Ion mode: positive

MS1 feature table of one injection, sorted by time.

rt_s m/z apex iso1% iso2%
237 128.955 2.8e1 - -
237 155.001 2.3e1 - -
237 186.962 1.6e1 - -
238 641.285 1.3e1 - -
238 349.146 8.0e0 - -
238 102.095 1.8e1 - -
238 177.062 1.7e1 - -
239 727.008 1.6e1 - -
239 159.975 7.1e0 - -
240 435.970 3.5e1 - -
240 172.000 8.1e0 - -
240 115.967 1.0e1 - -
241 432.001 3.2e1 - -
243 664.070 5.0e1 - -
243 665.079 4.7e1 - -
243 1185.214 4.5e1 - -
243 1693.975 1.9e1 - -
243 584.123 1.3e1 - -
243 583.133 1.0e1 - -
244 618.066 5.2e1 - -
244 452.231 4.2e1 - -
244 603.097 2.8e1 - -
244 1694.947 2.2e1 - -
245 1521.270 4.0e1 - -
245 438.001 4.6e1 - -
245 728.211 3.3e1 - -
245 1069.142 2.3e1 - -
246 293.069 3.1e1 - -
246 582.148 1.2e1 - -
247 322.179 3.3e1 - -
247 343.121 1.1e1 - -
247 158.018 7.1e0 - -
247 431.096 4.7e1 - -
247 130.971 1.8e1 - -
247 186.960 1.3e1 - -
247 182.982 9.1e0 - -
248 155.002 2.1e1 - -
249 1187.196 1.1e1 - -
249 112.020 9.2e0 - -
249 499.125 6.8e0 - -
249 618.069 5.3e1 - -
249 603.111 3.5e1 - -
249 660.074 1.2e1 - -
250 665.074 3.2e1 - -
250 1131.313 2.5e1 - -
250 1746.379 2.1e1 - -
250 529.127 1.8e1 - -
250 1152.280 1.6e1 - -
250 604.104 1.3e1 - -
250 1167.265 1.2e1 - -
250 1748.413 2.6e1 - -
250 111.988 1.1e1 - -
252 159.105 4.4e1 - -
252 389.172 1.2e1 - -
252 484.235 2.9e1 - -
253 201.014 1.4e1 - -
253 113.971 3.4e1 - -
253 112.962 7.1e0 - -
254 130.968 2.0e1 - -
254 340.072 9.1e0 - -
254 169.987 9.1e0 - -
255 168.066 2.5e1 - -
255 151.043 9.1e0 - -
255 114.974 6.1e0 - -
255 111.023 2.2e1 - -
256 594.155 2.6e1 - -
256 185.992 7.5e0 - -
257 595.496 1.7e1 - -
258 636.245 3.9e1 - -
258 115.963 7.1e0 - -
259 128.953 2.5e1 - -
259 918.376 1.0e1 - -
259 186.960 1.6e1 - -
259 158.006 9.1e0 - -
260 111.984 1.2e1 - -
260 139.967 8.6e0 - -
261 155.008 2.6e1 - -
261 111.019 2.1e1 - -
261 201.011 1.4e1 - -
261 113.967 5.1e1 - -
261 155.003 2.1e1 - -
261 130.010 7.1e0 - -
262 128.958 2.7e1 - -
262 110.017 9.1e0 - -
263 105.037 5.3e1 - -
263 337.065 4.3e1 - -
263 779.169 4.0e1 - -
263 147.042 8.3e0 - -
263 811.125 4.4e1 - -
263 594.152 1.4e1 - -
263 537.219 1.2e1 - -
264 664.072 3.2e1 - -
265 841.129 3.9e1 - -
265 631.065 1.2e1 - -
265 647.161 5.1e1 - -
265 629.193 4.3e1 - -
265 1302.256 4.3e1 98 -
265 840.123 3.2e1 - -
266 182.978 1.2e1 - -
266 652.135 1.1e1 - -
266 803.186 1.1e1 - -
267 612.178 1.2e1 - -
268 804.431 2.7e1 - -
268 197.119 2.0e1 - -
268 593.155 3.4e1 - -
268 155.043 1.4e1 - -
269 736.739 3.4e1 - -
269 496.224 4.8e1 - -
269 346.241 2.2e1 - -
269 155.007 2.1e1 - -
270 110.020 1.4e1 - -
270 737.094 5.0e1 - -
270 130.971 2.8e1 - -
270 112.021 9.1e0 - -
271 611.164 4.3e1 - -
271 111.988 1.1e1 - -
271 131.978 7.1e0 - -
272 593.165 3.8e1 - -
272 128.952 3.1e1 - -
272 158.010 1.1e1 - -
273 147.044 1.8e1 - -
273 142.965 7.1e0 - -
273 165.061 1.5e1 - -
273 612.174 1.1e1 - -
274 690.174 6.1e0 - -
275 788.211 3.6e1 - -
275 613.152 6.1e0 - -
276 579.177 4.6e1 - -
276 102.094 2.2e1 - -
276 201.010 1.4e1 - -
276 169.979 1.0e1 - -
276 117.933 6.1e0 - -
277 115.968 1.0e1 - -
277 401.164 4.3e1 - -
278 163.137 4.7e1 - -
278 607.165 1.4e1 - -
278 233.088 3.3e1 - -
279 539.227 4.3e1 - -
279 112.021 9.2e0 - -
279 343.148 7.1e0 - -
280 594.164 4.9e1 - -
280 324.129 2.9e1 - -
280 559.155 2.5e1 - -
280 790.203 7.3e0 - -
280 332.030 1.9e1 - -
281 596.165 4.2e1 - -
281 857.202 1.5e1 - -
281 578.157 2.1e1 - -
282 182.978 1.6e1 - -
282 219.102 1.4e1 - -
283 568.277 7.1e0 - -
283 316.050 1.6e1 - -
284 544.072 2.2e1 - -
284 201.013 1.6e1 - -
284 154.998 3.1e1 - -
284 656.201 2.0e1 - -
284 597.182 1.3e1 - -
284 100.510 8.1e0 - -
284 657.235 6.5e0 - -
285 169.974 8.8e0 - -
286 596.176 3.4e1 - -
286 698.727 1.1e1 - -
286 111.984 1.1e1 - -
286 699.406 8.1e0 - -
286 416.022 9.1e0 - -
287 186.964 2.8e1 - -
287 343.118 2.2e1 - -
287 503.193 1.4e1 - -
287 112.018 1.4e1 - -
287 158.002 1.1e1 - -
288 578.169 2.2e1 - -
288 201.017 1.3e1 - -
288 499.250 9.1e0 - -
289 500.259 1.3e1 - -
289 758.017 1.3e1 - -
290 854.138 2.8e1 - -
290 678.096 1.9e1 - -
291 428.073 2.9e1 - -
291 1104.176 1.3e1 - -
291 857.142 1.2e1 - -
291 816.222 1.0e1 - -
291 195.071 4.1e1 - -
291 815.194 2.4e1 - -
291 1601.442 1.8e1 - -
292 763.184 3.2e1 - -
292 1625.328 2.4e1 - -
292 782.674 2.4e1 - -
292 743.889 1.5e1 - -
292 209.158 1.4e1 - -
292 1542.400 4.9e1 - -
292 1594.328 3.6e1 - -
292 799.161 1.7e1 - -
293 770.210 4.8e1 - -
293 797.658 4.3e1 - -
293 1596.346 3.5e1 - -
293 798.170 3.4e1 - -
293 649.087 2.7e1 - -
293 827.143 2.5e1 - -
293 1564.340 2.5e1 - -
293 128.959 2.5e1 - -
